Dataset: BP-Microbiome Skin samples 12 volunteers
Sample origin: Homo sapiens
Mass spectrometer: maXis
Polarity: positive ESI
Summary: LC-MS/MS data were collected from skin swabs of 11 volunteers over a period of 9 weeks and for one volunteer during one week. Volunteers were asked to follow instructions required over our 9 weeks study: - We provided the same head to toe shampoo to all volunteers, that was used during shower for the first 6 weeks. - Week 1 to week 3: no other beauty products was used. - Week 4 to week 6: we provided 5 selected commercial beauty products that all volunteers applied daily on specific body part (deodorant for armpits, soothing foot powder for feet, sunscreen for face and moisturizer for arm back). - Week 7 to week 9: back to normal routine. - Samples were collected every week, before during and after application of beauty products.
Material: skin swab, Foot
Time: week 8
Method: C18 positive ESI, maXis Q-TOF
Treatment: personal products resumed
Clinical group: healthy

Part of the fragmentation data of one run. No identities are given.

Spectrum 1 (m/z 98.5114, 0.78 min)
BEGIN PEAKS
86.095; 410
88.026; 643
96.008; 999
END PEAKS

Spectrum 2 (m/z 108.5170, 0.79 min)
BEGIN PEAKS
87.007; 999
90.946; 680
90.963; 536
96.006; 825
98.011; 912
102.031; 767
END PEAKS

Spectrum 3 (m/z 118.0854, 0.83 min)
BEGIN PEAKS
99.946; 187
118.085; 999
END PEAKS

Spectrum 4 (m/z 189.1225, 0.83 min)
BEGIN PEAKS
86.097; 184
106.048; 229
115.110; 221
117.068; 111
130.050; 192
132.105; 774
143.032; 139
143.122; 205
163.960; 217
166.982; 180
167.980; 242
170.079; 213
171.086; 160
189.121; 999
END PEAKS

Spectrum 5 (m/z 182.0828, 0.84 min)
BEGIN PEAKS
97.969; 341
105.929; 329
113.964; 531
114.089; 139
131.968; 214
132.987; 208
135.988; 341
136.074; 225
139.960; 231
141.960; 999
144.101; 266
144.964; 260
156.139; 347
159.942; 329
159.969; 849
160.184; 139
165.089; 375
177.984; 300
END PEAKS

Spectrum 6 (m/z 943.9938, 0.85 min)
BEGIN PEAKS
175.119; 158
178.060; 92
283.014; 92
283.124; 152
417.078; 133
447.477; 104
622.921; 149
642.815; 101
733.118; 164
739.878; 114
772.976; 92
830.322; 139
839.028; 142
846.722; 98
867.856; 101
875.151; 126
889.666; 95
943.995; 999
END PEAKS

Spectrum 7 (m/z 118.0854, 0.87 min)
BEGIN PEAKS
99.081; 149
118.086; 999
END PEAKS

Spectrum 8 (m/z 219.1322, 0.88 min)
BEGIN PEAKS
97.063; 296
130.086; 489
135.085; 326
158.057; 571
166.069; 642
166.866; 591
173.081; 622
173.128; 387
176.120; 999
177.124; 520
184.100; 571
185.118; 428
189.069; 479
190.957; 163
201.128; 653
202.103; 285
204.064; 163
END PEAKS

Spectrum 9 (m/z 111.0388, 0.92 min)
BEGIN PEAKS
87.014; 999
88.022; 714
96.007; 882
99.011; 753
100.033; 208
END PEAKS

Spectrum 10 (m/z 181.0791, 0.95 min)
BEGIN PEAKS
97.971; 323
115.978; 206
129.975; 304
130.827; 29
131.973; 294
138.031; 230
139.988; 264
141.959; 279
143.999; 220
157.970; 260
159.966; 999
160.975; 279
163.949; 269
164.943; 274
166.997; 93
177.980; 284
END PEAKS

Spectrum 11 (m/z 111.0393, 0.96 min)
BEGIN PEAKS
87.003; 301
96.008; 265
97.027; 570
99.012; 999
108.018; 292
111.042; 219
END PEAKS

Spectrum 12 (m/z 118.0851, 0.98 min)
BEGIN PEAKS
116.969; 197
118.084; 999
END PEAKS

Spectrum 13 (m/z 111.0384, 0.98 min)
BEGIN PEAKS
87.002; 972
96.012; 999
99.013; 851
111.038; 742
END PEAKS

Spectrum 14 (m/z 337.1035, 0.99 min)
BEGIN PEAKS
83.020; 999
97.065; 822
175.067; 405
182.080; 190
190.096; 632
259.111; 911
268.034; 519
271.089; 519
275.166; 683
290.033; 531
293.160; 847
295.889; 594
297.025; 531
305.176; 367
317.091; 76
318.313; 594
319.284; 607
326.146; 291
END PEAKS

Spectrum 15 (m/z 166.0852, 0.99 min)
BEGIN PEAKS
120.079; 519
131.050; 480
132.131; 46
144.001; 341
166.084; 999
END PEAKS

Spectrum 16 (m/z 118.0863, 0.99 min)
BEGIN PEAKS
98.958; 248
118.087; 999
END PEAKS

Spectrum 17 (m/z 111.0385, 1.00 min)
BEGIN PEAKS
87.002; 560
88.020; 582
93.130; 176
99.011; 999
101.054; 351
111.041; 527
END PEAKS

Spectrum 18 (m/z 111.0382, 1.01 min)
BEGIN PEAKS
74.974; 435
87.003; 488
88.021; 801
97.958; 206
98.907; 229
99.013; 999
100.099; 76
102.140; 122
105.015; 480
105.937; 175
108.018; 442
111.041; 290
END PEAKS

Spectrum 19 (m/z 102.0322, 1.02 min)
BEGIN PEAKS
84.402; 179
88.026; 649
91.601; 213
92.181; 137
97.314; 222
99.503; 162
99.528; 999
END PEAKS

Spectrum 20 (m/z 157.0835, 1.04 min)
BEGIN PEAKS
102.971; 290
125.002; 290
137.024; 290
139.068; 251
139.965; 268
139.988; 307
157.084; 999
END PEAKS

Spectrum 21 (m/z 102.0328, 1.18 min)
BEGIN PEAKS
84.960; 554
88.023; 999
97.030; 562
END PEAKS

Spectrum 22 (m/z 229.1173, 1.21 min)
BEGIN PEAKS
113.963; 293
116.965; 312
118.083; 369
119.090; 305
149.059; 318
175.143; 210
183.112; 484
192.143; 356
193.095; 216
211.105; 312
211.138; 388
211.170; 204
213.133; 242
229.115; 999
END PEAKS

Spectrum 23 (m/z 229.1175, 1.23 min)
BEGIN PEAKS
116.074; 172
118.085; 887
137.026; 482
141.954; 301
183.108; 413
184.108; 362
192.157; 353
195.105; 500
201.022; 379
229.121; 999
END PEAKS

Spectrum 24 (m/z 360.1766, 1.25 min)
BEGIN PEAKS
119.088; 552
123.078; 151
138.055; 394
163.076; 999
164.077; 348
184.108; 243
227.085; 335
250.083; 197
265.249; 276
295.219; 118
313.202; 243
321.938; 302
331.213; 256
END PEAKS

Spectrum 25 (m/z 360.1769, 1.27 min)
BEGIN PEAKS
86.097; 365
105.035; 208
163.075; 999
164.074; 208
164.092; 284
167.072; 213
199.068; 294
230.097; 264
239.109; 188
256.923; 193
303.023; 228
313.205; 259
316.044; 289
328.131; 203
331.229; 172
341.013; 304
351.005; 259
END PEAKS

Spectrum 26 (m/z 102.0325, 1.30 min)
BEGIN PEAKS
79.021; 398
88.022; 999
97.026; 359
END PEAKS

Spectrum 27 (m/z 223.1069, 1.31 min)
BEGIN PEAKS
96.010; 40
131.084; 132
139.035; 542
141.959; 787
159.971; 576
166.088; 999
177.101; 146
177.978; 351
190.996; 265
207.068; 291
223.103; 741
END PEAKS

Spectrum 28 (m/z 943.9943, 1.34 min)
BEGIN PEAKS
206.020; 254
249.047; 161
284.997; 157
310.856; 177
370.738; 226
460.992; 181
515.907; 226
519.000; 129
552.597; 145
591.978; 201
775.581; 145
782.962; 234
833.768; 185
836.957; 121
851.385; 165
892.633; 189
918.982; 137
943.990; 999
END PEAKS

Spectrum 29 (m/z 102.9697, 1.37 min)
BEGIN PEAKS
79.014; 999
84.959; 753
88.021; 912
90.018; 753
90.055; 377
97.026; 985
END PEAKS

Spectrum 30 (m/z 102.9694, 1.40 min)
BEGIN PEAKS
97.028; 283
99.529; 999
END PEAKS
